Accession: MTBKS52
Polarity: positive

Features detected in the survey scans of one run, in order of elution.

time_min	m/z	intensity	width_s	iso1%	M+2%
11.96	186.968	2.7e1	3	-	-
11.97	261.221	3.1e1	5	-	-
11.97	366.346	1.3e1	2	-	-
11.98	677.325	3.4e1	9	-	-
11.98	679.354	2.4e1	10	-	-
11.99	440.335	2.0e1	3	-	-
11.99	839.429	1.8e1	7	-	-
11.99	489.111	1.3e1	3	-	-
12.00	115.971	2.7e1	5	-	-
12.03	357.253	3.1e1	5	-	-
12.03	445.293	2.2e1	4	-	-
12.04	357.131	1.4e1	5	-	-
12.06	619.250	2.8e1	3	-	-
12.07	110.023	2.9e1	20	-	-
12.08	165.988	1.5e1	3	-	-
12.09	337.259	2.9e1	4	-	-
12.10	401.269	3.1e1	3	-	-
12.10	379.284	1.6e1	3	-	-
12.10	128.958	1.5e1	4	-	-
12.13	113.020	2.1e1	28	-	-
12.13	278.170	1.7e1	5	-	-
12.14	130.969	2.0e1	5	-	-
12.14	518.290	5.3e1	5	-	-
12.14	262.139	1.6e1	5	-	-
12.15	581.268	2.6e1	6	-	-
12.16	297.127	2.1e1	7	-	-
12.16	653.173	2.1e1	7	-	-
12.16	165.991	1.9e1	3	-	-
12.16	130.974	1.3e1	5	-	-
12.17	456.282	2.2e1	4	-	-
12.17	949.535	1.3e1	5	-	-
12.19	480.281	3.4e1	5	-	-
12.19	128.954	1.8e1	13	-	-
12.19	595.209	1.7e1	3	-	-
12.19	518.298	5.0e1	8	-	-
12.20	184.985	3.7e1	16	-	-
12.20	143.963	2.9e1	18	-	-
12.20	101.079	1.5e1	6	-	-
12.21	337.263	4.2e1	6	-	-
12.21	650.175	1.7e1	3	-	-
